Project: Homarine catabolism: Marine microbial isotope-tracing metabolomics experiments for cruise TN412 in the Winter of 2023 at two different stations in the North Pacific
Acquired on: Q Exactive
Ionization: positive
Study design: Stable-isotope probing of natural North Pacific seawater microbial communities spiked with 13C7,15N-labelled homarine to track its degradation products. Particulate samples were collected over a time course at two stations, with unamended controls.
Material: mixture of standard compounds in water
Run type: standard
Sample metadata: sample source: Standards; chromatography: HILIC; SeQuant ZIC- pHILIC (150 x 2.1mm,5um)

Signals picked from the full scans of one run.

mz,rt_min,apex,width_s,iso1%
62.061,20.34,2.1e5,5,-
97.992,20.41,3.3e5,19,-
83.061,20.48,5.1e5,79,-
92.037,20.55,1.8e5,5,-
88.076,20.56,2.8e5,145,-
92.037,20.64,1.8e5,13,-
98.072,20.78,2.3e5,20,-
92.037,20.83,1.9e5,121,-
197.017,20.95,2.5e5,459,-
123.041,21.15,3.1e5,122,-
97.992,21.17,3.6e5,68,-
62.061,21.28,2.3e5,88,-
60.045,21.59,2.1e5,114,-
97.992,21.65,3.2e5,4,-
83.061,21.67,3.5e5,52,-
75.056,21.76,1.9e5,49,-
97.992,21.81,3.2e5,10,-
60.045,21.88,2.5e5,58,-
62.061,21.92,2.2e5,128,-
97.992,21.96,3.3e5,39,-
98.072,22.04,2.5e5,60,-
119.069,22.27,2.3e5,184,-
123.041,22.54,2.4e5,5,-
83.061,22.60,2.5e5,11,-
83.061,22.72,2.2e5,21,-
60.045,22.72,2.2e5,7,-
143.040,22.94,2.7e6,427,5
180.003,22.94,8.3e5,281,-
123.041,22.94,3.2e5,17,-
113.116,23.10,3.4e5,19,-
123.041,23.22,3.9e5,51,-
156.003,23.22,3.4e5,82,-
60.045,23.36,2.9e5,39,-
97.992,23.37,5.2e5,99,-
102.092,23.44,3.0e5,177,-
74.061,23.44,1.9e5,35,-
60.045,23.47,3.3e5,7,-
104.071,23.47,2.6e5,12,-
139.018,23.47,2.3e5,51,-
113.116,23.51,2.3e5,46,-
174.001,23.51,2.0e5,83,-
256.958,23.51,1.9e5,110,-
120.024,23.59,2.0e6,139,-
102.013,23.59,8.0e5,136,-
156.987,23.59,3.8e5,76,-
60.045,23.59,3.6e5,8,-
97.008,23.62,2.8e5,31,-
119.040,23.70,1.7e6,257,-
104.071,23.70,2.4e5,19,-
100.076,23.71,1.8e5,38,-
60.045,23.74,4.3e5,8,-
96.024,23.74,2.4e5,58,-
97.008,23.85,2.8e5,19,-
74.061,23.87,3.9e5,19,-
123.041,23.90,3.3e5,57,-
178.969,23.91,4.4e5,106,-
74.061,23.98,6.3e5,10,-
102.092,23.99,3.6e5,28,-
96.024,24.03,2.4e5,29,-
77.039,24.03,2.1e5,28,-
200.951,24.09,3.8e5,66,-
60.045,24.15,6.0e5,24,-
240.943,24.16,2.6e5,58,-
101.071,24.24,3.0e5,17,-
104.071,24.24,2.4e5,18,-
74.061,24.26,1.1e6,20,-
85.077,24.26,6.4e5,18,-
88.076,24.26,3.5e5,145,-
77.039,24.26,2.7e5,23,9
206.943,24.32,2.1e5,55,-
93.022,24.35,2.8e5,45,-
60.045,24.40,7.2e5,34,-
74.061,24.41,9.3e5,4,-
96.024,24.46,1.8e5,5,-
140.972,24.49,7.1e5,60,-
102.092,24.49,5.1e5,33,-
180.964,24.51,6.0e5,55,-
96.024,24.52,2.0e5,4,-
104.071,24.54,2.3e5,28,-
74.061,24.55,1.4e6,12,-
97.992,24.57,4.5e5,47,-
202.922,24.57,1.9e5,52,-
98.072,24.58,3.1e5,53,-
103.087,24.60,4.1e5,28,-
119.082,24.60,3.1e5,17,-
96.024,24.63,2.0e5,12,-
93.022,24.68,3.5e5,35,-
119.040,24.72,9.5e5,13,-
74.061,24.79,1.1e6,9,-
103.087,24.79,2.5e5,9,-
96.024,24.80,1.9e5,7,-
77.039,24.86,2.7e5,25,-
484.896,24.89,4.8e5,52,-
123.041,24.89,2.5e5,8,-
128.954,24.94,2.9e6,51,-
61.040,24.94,8.2e5,93,-
